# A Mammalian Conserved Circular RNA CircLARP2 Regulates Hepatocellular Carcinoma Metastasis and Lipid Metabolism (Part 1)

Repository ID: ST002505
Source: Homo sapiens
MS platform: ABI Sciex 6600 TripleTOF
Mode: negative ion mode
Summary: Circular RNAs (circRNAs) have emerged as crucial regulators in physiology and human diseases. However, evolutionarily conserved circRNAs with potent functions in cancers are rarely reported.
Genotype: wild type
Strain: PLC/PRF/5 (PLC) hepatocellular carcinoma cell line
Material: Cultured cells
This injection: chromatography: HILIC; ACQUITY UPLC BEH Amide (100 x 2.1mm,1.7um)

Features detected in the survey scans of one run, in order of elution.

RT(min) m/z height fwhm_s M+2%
15.45 810.6322 2.4e5 6 -
15.45 778.5616 2.2e5 7 -
15.45 902.7257 2.0e5 16 23
15.46 713.6447 6.8e5 7 13
15.46 650.6485 6.2e5 6 11
15.46 764.6419 3.8e5 6 -
15.48 666.6437 4.1e5 7 12
15.50 664.6280 2.2e5 7 -
15.50 1441.9222 1.4e5 11 -
15.50 812.6593 1.3e5 12 -
15.52 1391.9057 1.0e6 9 46
15.52 1420.9411 3.9e5 15 -
15.52 740.6812 1.2e5 11 -
15.52 1453.8750 1.1e5 9 -
15.52 1449.8648 1.1e5 9 76
15.54 1459.8930 3.6e5 9 45
15.55 790.5612 2.3e5 7 -
15.55 1527.8830 1.6e5 9 -
15.55 982.7895 1.2e5 8 26
15.57 725.6447 6.4e5 7 -
15.57 662.6485 5.8e5 7 13
15.57 776.6418 3.4e5 7 13
15.57 822.6326 2.2e5 7 24
15.57 692.6597 1.3e5 10 -
15.57 1476.8825 9.7e4 13 49
15.59 1008.8052 1.1e5 11 -
15.61 970.7541 1.9e5 11 24
15.61 225.8978 1.7e5 51 -
15.63 1485.9079 3.0e5 9 37
15.64 985.7997 9.6e5 9 21
15.64 1417.9211 8.3e5 10 59
15.64 697.6575 4.2e5 7 -
15.64 918.7207 3.4e5 10 22
15.64 1053.7878 2.5e5 9 19
15.64 650.6483 1.6e5 7 -
15.64 1121.7750 1.1e5 9 -
15.66 1080.7121 1.3e5 10 -
15.66 1553.8984 1.1e5 11 -
15.68 1079.8030 3.6e5 9 25
15.68 1012.7272 3.1e5 10 24
15.68 1331.9074 1.6e5 9 33
15.68 749.6333 1.3e5 8 -
15.70 1147.7911 1.6e5 10 -
15.70 739.6049 1.1e5 8 44
15.72 1443.9367 5.1e5 11 -
15.73 1357.9234 8.4e5 10 36
15.73 1379.9053 2.5e5 10 45
15.73 1511.9256 1.5e5 11 45
15.73 1037.8312 1.2e5 12 -
15.75 1445.9528 6.8e5 16 -
15.75 1467.9381 1.7e5 16 -
15.77 1039.7955 1.3e5 11 -
15.79 666.6436 9.4e4 6 -
15.81 1383.9389 1.1e6 9 41
15.81 1405.9210 3.7e5 8 39
15.81 706.6749 1.4e5 13 -
15.82 1493.9535 1.8e5 9 -
15.84 1471.9689 5.8e5 11 -
15.84 710.6694 1.9e5 8 -
15.86 863.6955 7.2e5 6 23
15.86 670.6304 5.6e5 7 37
15.86 856.6839 3.3e5 9 -
15.86 909.7013 2.4e5 6 -
15.86 1016.8093 1.8e5 9 27
15.86 931.6825 1.5e5 4 -
15.86 899.6734 1.5e5 6 46
15.86 830.5950 1.4e5 71 -
15.86 924.6718 9.3e4 6 -
15.88 697.6493 2.4e5 6 -
15.88 912.7549 1.1e5 6 -
15.90 1409.9582 7.6e5 9 40
15.90 1431.9393 2.0e5 9 78
15.91 1319.9067 3.4e5 7 33
15.91 966.7929 3.1e5 7 25
15.91 1497.9831 1.9e5 9 -
15.93 1367.9047 6.4e5 9 -
15.93 676.6636 4.7e5 6 -
15.93 1435.8927 1.9e5 14 -
15.93 790.6569 1.8e5 6 -
15.93 836.6468 1.7e5 6 -
15.93 221.1551 1.2e5 35 -
15.93 1429.8850 1.1e5 5 -
15.95 1461.9051 9.7e5 9 43
15.95 739.6601 6.5e5 5 15
15.95 1455.8908 3.6e5 9 47
15.95 1529.8947 3.6e5 7 53
15.95 1451.8775 2.4e5 6 70
15.95 1523.8774 2.2e5 9 37
15.95 992.8096 1.9e5 9 -
15.95 1597.8858 1.4e5 9 -
15.95 1591.8681 1.1e5 7 43
15.97 265.1489 3.0e5 199 -
15.97 1478.8962 2.2e5 14 -
15.97 1437.9858 1.0e5 8 -
15.98 999.8147 2.5e5 10 27
15.98 1459.9739 1.5e5 9 -
15.98 1025.8298 1.5e5 10 -
16.00 401.0791 2.0e5 61 -
16.00 311.0208 1.3e5 22 -
16.00 1537.9408 9.8e4 14 -
16.02 1469.9520 3.9e5 11 -
16.02 1477.8890 2.3e5 13 -
16.02 1479.8939 2.1e5 13 -
16.04 1487.9218 1.0e6 10 45
16.04 1555.9102 3.5e5 10 -
16.04 1481.9040 3.5e5 11 54
16.04 232.9316 2.1e5 81 -
16.04 698.4730 1.3e5 6 -
16.04 1545.8768 9.9e4 14 -
16.06 1549.8939 2.3e5 9 48
16.06 1623.8968 1.1e5 11 -
16.06 1617.8830 9.4e4 16 37
16.11 1503.9019 2.0e5 12 93
16.11 1575.9094 1.9e5 7 -
16.13 1513.9391 7.4e5 9 42
16.13 1581.9273 2.8e5 9 49
16.13 1507.9201 2.5e5 10 -
16.13 1333.9212 1.6e5 10 34
16.15 1649.9157 9.5e4 10 43
16.16 1381.9207 2.6e5 9 -
16.16 724.6851 2.0e5 7 -
16.18 1359.9377 9.8e5 9 37
16.18 293.1768 2.9e5 109 -
16.18 1475.9180 2.1e5 5 55
16.18 1495.9663 1.9e5 16 -
16.18 1543.9107 1.5e5 10 42
16.20 1471.9679 9.9e5 10 -
16.20 1539.9585 2.3e5 11 58
16.20 694.6749 1.4e5 6 -
16.22 1462.9937 1.8e5 11 -
16.22 299.9201 1.1e5 77 -
16.24 1491.9075 1.2e5 4 85
16.24 1608.9473 1.0e5 10 -
16.25 1081.8179 5.1e5 7 24
16.25 1501.9244 3.1e5 7 50
16.25 1569.9275 1.5e5 7 -
16.27 1039.8461 4.6e5 9 25
16.27 1499.9990 4.4e5 9 -
16.27 1497.9845 2.3e5 10 -
16.27 1149.8062 1.6e5 7 29
16.27 1003.8011 1.1e5 6 42
16.29 1065.8614 1.2e5 11 -
16.29 1521.9905 1.0e5 6 45
16.29 1107.8333 1.0e5 7 -
16.29 953.8095 9.4e4 9 -
16.31 1459.9692 4.5e5 7 -
16.31 972.7680 1.1e5 10 -
16.31 1625.9123 9.8e4 9 -
16.34 1369.9203 3.0e5 7 -
16.34 1463.9188 2.6e5 13 50
16.34 1557.9282 2.5e5 10 56
16.34 1479.9103 2.2e5 5 65
16.34 1551.9063 1.8e5 7 60
16.34 1457.9123 1.6e5 5 -
16.34 1506.9283 1.5e5 19 -
16.36 1489.9373 9.7e5 7 40
16.36 1483.9200 4.3e5 7 45
16.36 1321.9204 2.0e5 9 50
16.38 1498.8834 1.3e5 7 61
16.40 699.4814 1.3e5 6 -
16.40 862.6863 1.2e5 6 -
16.42 1477.0034 7.4e5 22 -
16.42 820.7420 1.9e5 5 -
16.42 712.4894 1.1e5 4 -
16.45 1509.9367 3.4e5 10 46
16.47 708.6900 2.2e5 5 -
16.47 1524.8975 1.1e5 12 76
16.49 1515.9541 8.5e5 12 -
16.49 1583.9423 1.8e5 13 -
16.49 1577.9226 1.3e5 15 -
16.50 1535.9525 2.4e5 7 36
16.50 1531.9339 1.5e5 8 -
16.52 1541.9712 4.9e5 9 48
16.52 1015.8458 1.5e5 8 -
16.52 1027.8463 1.2e5 6 -
16.52 1053.8632 9.9e4 7 -
16.54 1609.9591 1.3e5 10 41
16.54 1383.9357 1.0e5 10 -
16.56 1409.9506 5.6e5 9 -
16.56 1361.9534 5.5e5 9 33
16.56 1497.9412 1.5e5 9 -
16.58 1503.9428 4.1e5 9 41
16.58 1500.0030 2.7e5 10 -
16.58 1493.9262 1.2e5 6 -
16.61 1571.9423 1.4e5 9 -
16.61 1520.9420 1.1e5 7 -
16.63 242.9440 7.2e5 14 -
16.63 248.9613 6.8e5 10 -
16.63 316.9488 5.2e5 7 -
16.63 310.9320 3.4e5 13 -
16.63 1529.9673 3.3e5 6 39
16.63 378.9197 2.2e5 7 -
16.63 820.7432 2.1e5 5 -
16.63 384.9367 1.9e5 9 -
16.63 304.9150 1.8e5 14 -
16.63 306.9200 1.4e5 7 -
16.63 238.9321 1.1e5 7 -
16.63 446.9074 1.0e5 7 -
16.63 245.9843 1.0e5 19 -
16.65 846.7590 1.9e5 7 -
